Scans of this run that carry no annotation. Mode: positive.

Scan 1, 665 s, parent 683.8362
    679.4619(999)
    447.2951(936)
    621.4201(811)
    438.2914(808)
    467.3115(768)
    505.3365(744)
    563.3784(709)
    389.2537(687)
    409.2705(667)
    496.3331(662)
    380.2488(506)
    525.3533(484)
    117.0955(483)
    175.1369(410)
    496.8344(344)
    467.8147(343)
    554.3750(328)
    438.7920(328)
    680.4659(313)
    682.1330(301)
    371.2440(267)
    409.7726(266)

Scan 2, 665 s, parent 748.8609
    117.0957(999)
    745.8423(994)
    175.1367(853)
    447.2942(837)
    746.1759(748)
    745.5062(746)
    621.4197(746)
    446.2891(732)
    737.5031(666)
    505.3369(652)
    563.3771(652)
    475.3078(630)
    679.4620(583)
    389.2531(549)
    504.3315(546)
    157.1256(533)
    695.4557(532)
    417.2675(524)
    99.0850(506)
    409.2703(499)
    233.1782(492)
    533.3491(462)

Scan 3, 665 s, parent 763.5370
    117.0952(999)
    175.1374(837)
    679.4617(694)
    737.5049(641)
    468.3026(640)
    621.4193(640)
    447.2968(623)
    157.1258(619)
    526.3458(603)
    555.3670(575)
    497.3235(554)
    563.3762(537)
    439.2817(498)
    389.2535(495)
    760.1816(482)
    410.2598(472)
    409.2705(465)
    505.3360(461)
    233.1787(457)
    739.4890(443)
    438.2903(442)
    467.3102(436)

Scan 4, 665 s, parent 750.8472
    750.8488(999)
    447.2942(74)
    446.2897(71)
    737.5029(69)
    505.3368(62)
    117.0951(62)
    621.4203(61)
    475.3081(59)
    679.4611(56)
    504.3293(55)
    409.2694(55)
    533.3497(54)
    417.2670(54)
    438.2901(49)
    563.3772(46)
    467.3105(46)
    157.1269(45)
    175.1369(45)
    695.4550(44)
    389.2532(44)
    388.2479(44)
    562.3735(40)

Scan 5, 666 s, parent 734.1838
    731.1645(999)
    730.8305(640)
    731.5006(628)
    731.8359(339)
    117.0949(319)
    687.1388(278)
    175.1364(269)
    686.8051(260)
    511.3380(250)
    482.3181(241)
    679.4601(224)
    447.2954(221)
    409.2688(220)
    709.4727(220)
    621.4177(218)
    453.2955(214)
    424.2756(213)
    505.3351(207)
    467.3124(205)
    477.3051(202)
    157.1249(186)
    687.4745(183)

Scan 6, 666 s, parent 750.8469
    750.8474(999)
    447.2958(67)
    446.2885(66)
    504.3306(65)
    475.3079(62)
    679.4605(58)
    389.2545(56)
    533.3483(55)
    505.3362(55)
    737.5015(55)
    117.0946(54)
    417.2673(52)
    409.2693(51)
    563.3773(50)
    621.4189(50)
    175.1367(47)
    438.2906(47)
    388.2464(47)
    467.3109(47)
    562.3699(45)
    695.4566(44)
    496.3311(42)

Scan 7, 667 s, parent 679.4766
    447.2953(999)
    563.3762(887)
    505.3352(879)
    117.0948(813)
    389.2529(706)
    621.4200(704)
    175.1365(569)
    409.2695(549)
    438.2905(542)
    467.3107(508)
    496.3326(415)
    380.2471(389)
    525.3534(378)
    233.1777(348)
    157.1260(347)
    313.2010(301)
    186.1272(301)
    115.0791(290)
    108.0896(268)
    351.2284(253)
    622.4224(250)
    331.2113(245)

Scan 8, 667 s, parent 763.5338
    117.0947(999)
    175.1367(876)
    737.5032(725)
    447.2946(708)
    438.2891(682)
    468.3035(669)
    679.4584(626)
    526.3463(613)
    505.3363(589)
    563.3773(573)
    621.4179(572)
    233.1769(539)
    467.3105(537)
    99.0838(528)
    439.2810(521)
    623.4016(501)
    760.1810(500)
    497.3242(498)
    389.2521(489)
    157.1247(485)
    739.4834(478)
    409.2688(466)

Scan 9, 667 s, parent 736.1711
    736.1713(999)
    453.2941(87)
    117.0946(72)
    482.3147(70)
    424.2752(66)
    447.2941(65)
    540.3571(64)
    496.3329(64)
    679.4608(61)
    511.3361(59)
    505.3344(58)
    467.3108(57)
    395.2535(56)
    438.2904(53)
    409.2686(53)
    709.4720(51)
    419.2632(51)
    687.1371(51)
    621.4194(51)
    175.1365(48)
    389.2531(48)
    477.3044(48)

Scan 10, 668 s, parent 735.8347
    735.8363(999)
    117.0948(60)
    679.4595(55)
    482.3161(54)
    424.2748(53)
    453.2933(50)
    511.3356(49)
    438.2880(49)
    447.2931(48)
    467.3092(46)
    175.1367(46)
    709.4698(45)
    505.3334(43)
    496.3318(40)
    419.2617(40)
    389.2514(39)
    621.4172(38)
    409.2695(37)
    563.3783(37)
    687.1392(36)
    651.4294(35)
    477.3021(35)

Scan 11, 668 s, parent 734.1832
    731.1644(999)
    730.8308(779)
    117.0950(752)
    731.4976(695)
    687.1379(583)
    175.1364(578)
    482.3161(574)
    511.3366(574)
    447.2923(542)
    679.4643(539)
    505.3364(522)
    424.2743(511)
    563.3780(498)
    621.4172(494)
    438.2883(489)
    686.8046(483)
    651.4282(473)
    593.3860(465)
    453.2940(456)
    389.2522(447)
    419.2635(419)
    409.2690(415)

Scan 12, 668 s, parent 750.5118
    750.5115(999)
    117.0950(53)
    737.4993(52)
    504.3280(51)
    475.3069(50)
    496.3312(47)
    438.2892(47)
    621.4171(46)
    533.3484(45)
    446.2877(45)
    447.2932(42)
    505.3357(41)
    389.2518(40)
    417.2664(40)
    563.3767(40)
    380.2470(36)
    409.2687(36)
    175.1358(36)
    405.2466(35)
    679.4612(34)
    562.3719(31)
    695.4542(31)

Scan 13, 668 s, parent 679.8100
    447.2940(999)
    505.3340(894)
    563.3770(794)
    621.4183(769)
    389.2527(752)
    117.0945(650)
    438.2890(595)
    467.3092(588)
    409.2693(574)
    175.1364(544)
    496.3300(531)
    233.1775(388)
    525.3508(386)
    380.2494(370)
    554.3737(305)
    157.1261(268)
    331.2104(265)
    313.2013(265)
    115.0797(251)
    448.2969(239)
    186.1271(237)
    87.0484(235)

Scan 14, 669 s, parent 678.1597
    674.9525(999)
    674.6976(993)
    447.2948(765)
    505.3349(720)
    117.0947(705)
    675.2003(690)
    389.2523(619)
    409.2685(555)
    438.2895(536)
    467.3108(535)
    380.2479(519)
    563.3746(490)
    621.4189(478)
    496.3325(460)
    175.1372(434)
    525.3521(328)
    675.4514(322)
    233.1776(289)
    438.7926(280)
    496.8319(278)
    157.1261(271)
    467.8123(265)

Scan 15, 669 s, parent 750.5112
    750.5127(999)
    117.0950(65)
    737.5004(58)
    447.2933(56)
    475.3087(55)
    438.2888(50)
    446.2863(48)
    505.3362(46)
    563.3770(45)
    417.2672(45)
    467.3105(43)
    679.4609(43)
    409.2694(43)
    175.1368(41)
    504.3279(41)
    621.4165(39)
    389.2529(39)
    496.3320(37)
    695.4560(36)
    533.3480(35)
    157.1260(33)
    525.3527(30)

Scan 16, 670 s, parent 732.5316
    424.2739(999)
    453.2965(959)
    467.3111(927)
    117.0951(895)
    447.2937(858)
    482.3151(813)
    679.4593(793)
    505.3355(743)
    175.1367(729)
    409.2691(724)
    621.4199(717)
    496.3311(714)
    730.8318(703)
    709.4699(702)
    438.2877(688)
    389.2534(670)
    511.3371(661)
    395.2535(652)
    563.3762(627)
    540.3556(614)
    419.2637(606)
    477.3035(564)

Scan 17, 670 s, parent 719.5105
    716.4896(999)
    716.1554(865)
    716.8248(733)
    717.1588(370)
    701.4782(188)
    717.4928(188)
    117.0955(152)
    701.8151(145)
    447.2942(125)
    175.1365(116)
    679.4545(109)
    505.3338(107)
    409.2695(101)
    433.2794(97)
    467.3103(94)
    438.2875(89)
    563.3735(89)
    607.4008(89)
    157.1258(89)
    702.1473(88)
    460.3014(87)
    621.4180(82)

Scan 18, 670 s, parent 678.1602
    674.7000(999)
    674.9510(846)
    675.1998(663)
    447.2958(561)
    505.3374(489)
    409.2707(480)
    117.0949(463)
    438.2903(412)
    389.2530(398)
    621.4183(396)
    563.3766(391)
    175.1363(390)
    467.3113(344)
    380.2490(327)
    496.3337(314)
    675.4510(309)
    233.1780(272)
    525.3525(228)
    157.1264(199)
    115.0792(196)
    674.4479(192)
    438.7931(188)

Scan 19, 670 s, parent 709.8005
    687.1388(999)
    706.4858(982)
    686.8032(857)
    687.4735(731)
    706.8210(690)
    706.1502(663)
    687.8082(358)
    707.1545(324)
    707.4810(210)
    707.7178(151)
    688.1411(148)
    707.9689(107)
    708.2238(74)
    447.2947(49)
    707.8230(48)
    705.8113(43)
    505.3366(42)
    706.7383(41)
    117.0942(37)
    233.1768(37)
    706.0746(36)
    496.3326(32)

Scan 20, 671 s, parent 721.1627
    721.1620(999)
    701.4797(71)
    701.8124(65)
    117.0948(62)
    447.2953(59)
    431.2820(55)
    679.4584(52)
    460.3028(51)
    505.3386(48)
    489.3221(48)
    467.3131(47)
    409.2699(46)
    518.3463(46)
    665.4459(44)
    175.1363(44)
    438.2911(44)
    563.3775(44)
    433.2795(42)
    389.2543(42)
    702.1495(42)
    402.2600(41)
    621.4185(40)

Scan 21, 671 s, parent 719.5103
    716.4905(999)
    716.8251(651)
    716.1551(634)
    717.1551(334)
    117.0950(254)
    679.4597(208)
    621.4180(201)
    467.3104(195)
    409.2688(190)
    701.8169(187)
    389.2528(186)
    447.2945(185)
    438.2906(184)
    433.2794(182)
    505.3351(180)
    460.3045(178)
    717.4927(177)
    491.3193(175)
    175.1366(172)
    489.3218(167)
    431.2829(164)
    563.3751(164)

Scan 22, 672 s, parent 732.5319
    117.0946(999)
    453.2960(993)
    482.3165(901)
    447.2962(889)
    424.2755(856)
    621.4203(853)
    175.1362(836)
    438.2894(835)
    389.2528(830)
    467.3114(810)
    511.3388(762)
    679.4625(739)
    540.3580(723)
    709.4747(723)
    409.2699(721)
    477.3048(709)
    496.3318(694)
    505.3338(680)
    651.4284(640)
    419.2630(634)
    395.2531(628)
    535.3461(602)

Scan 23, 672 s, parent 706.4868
    706.4862(999)
    686.8048(616)
    687.1390(545)
    687.4741(316)
    687.8077(138)
    447.2948(116)
    702.8159(115)
    438.2900(107)
    409.2712(99)
    679.4624(97)
    467.3104(95)
    496.3330(89)
    389.2522(84)
    505.3352(82)
    703.2291(80)
    703.4788(76)
    621.4232(74)
    563.3770(72)
    525.3537(71)
    117.0953(68)
    380.2479(68)
    175.1364(59)

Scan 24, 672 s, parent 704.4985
    701.8157(999)
    701.4806(871)
    702.1495(671)
    702.4836(329)
    686.8051(138)
    702.8182(126)
    687.1390(95)
    438.2894(50)
    687.4734(45)
    447.2948(42)
    679.4612(41)
    467.3116(39)
    389.2532(39)
    563.3792(39)
    621.4182(37)
    409.2708(37)
    175.1365(36)
    505.3357(36)
    496.3312(35)
    702.9789(35)
    117.0956(33)
    525.3517(26)

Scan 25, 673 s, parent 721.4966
    721.4971(999)
    117.0949(96)
    431.2826(96)
    467.3119(87)
    438.2910(83)
    460.3033(82)
    447.2943(78)
    489.3205(76)
    402.2622(74)
    505.3354(73)
    679.4615(72)
    518.3459(67)
    621.4187(67)
    563.3765(63)
    433.2798(62)
    389.2515(62)
    665.4456(60)
    175.1358(57)
    491.3205(55)
    496.3314(54)
    409.2701(54)
    547.3647(52)

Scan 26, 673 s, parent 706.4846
    706.4870(999)
    687.1393(344)
    686.8051(331)
    687.4730(183)
    438.2906(116)
    467.3108(109)
    679.4603(107)
    447.2948(105)
    621.4207(96)
    409.2694(96)
    687.8048(93)
    496.3322(92)
    505.3344(88)
    525.3528(79)
    389.2526(74)
    438.7921(66)
    117.0947(62)
    380.2491(62)
    563.3779(61)
    467.8119(60)
    186.1283(58)
    703.2274(58)

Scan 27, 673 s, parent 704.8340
    701.8152(999)
    702.1489(666)
    701.4803(622)
    702.4832(334)
    686.8043(175)
    687.1400(156)
    702.8171(127)
    687.4739(80)
    447.2960(74)
    679.4608(68)
    505.3354(66)
    467.3092(65)
    117.0948(62)
    563.3774(62)
    621.4194(61)
    496.3331(60)
    438.2898(60)
    409.2705(56)
    389.2536(53)
    380.2485(49)
    703.2256(49)
    175.1368(47)

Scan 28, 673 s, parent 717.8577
    716.1561(999)
    431.2838(707)
    438.2911(649)
    679.4631(625)
    460.3045(608)
    467.3125(597)
    489.3224(594)
    433.2797(556)
    117.0953(545)
    447.2941(544)
    665.4466(513)
    402.2614(501)
    621.4197(499)
    409.2704(468)
    175.1366(467)
    375.2389(456)
    389.2544(440)
    496.3318(434)
    505.3371(432)
    547.3663(430)
    563.3779(405)
    491.3202(392)

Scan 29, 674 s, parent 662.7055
    660.1876(999)
    659.9359(697)
    660.4437(639)
    117.0948(605)
    389.2527(556)
    447.2875(532)
    467.3077(439)
    504.3319(432)
    175.1360(428)
    505.3341(411)
    659.4495(409)
    660.7028(400)
    563.3775(372)
    621.4133(368)
    497.3194(331)
    439.2835(323)
    659.6861(319)
    592.3850(310)
    570.3771(305)
    81.0353(293)
    396.2454(292)
    233.1747(288)

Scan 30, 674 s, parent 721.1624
    721.1626(999)
    431.2823(56)
    460.3043(55)
    489.3233(55)
    117.0951(53)
    447.2943(52)
    438.2906(51)
    409.2686(49)
    402.2621(48)
    679.4618(48)
    433.2784(47)
    505.3361(45)
    621.4186(45)
    467.3120(45)
    518.3454(42)
    389.2535(40)
    496.3339(39)
    665.4446(39)
    373.2404(37)
    175.1365(36)
    380.2492(36)
    375.2376(35)

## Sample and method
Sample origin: Mus musculus
MS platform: impact
Extract: 50% methanol
Treatment: uninfected control
Latitude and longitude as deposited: 32.84 N, 117.26 W
Time: day 14 post-infection
Health: healthy
Material: feces
Method: LC-MS C18 positive ESI, maXis Impact
Infection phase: post
Keywords: Chagas, fecal, Trypanosoma cruzi
Accession: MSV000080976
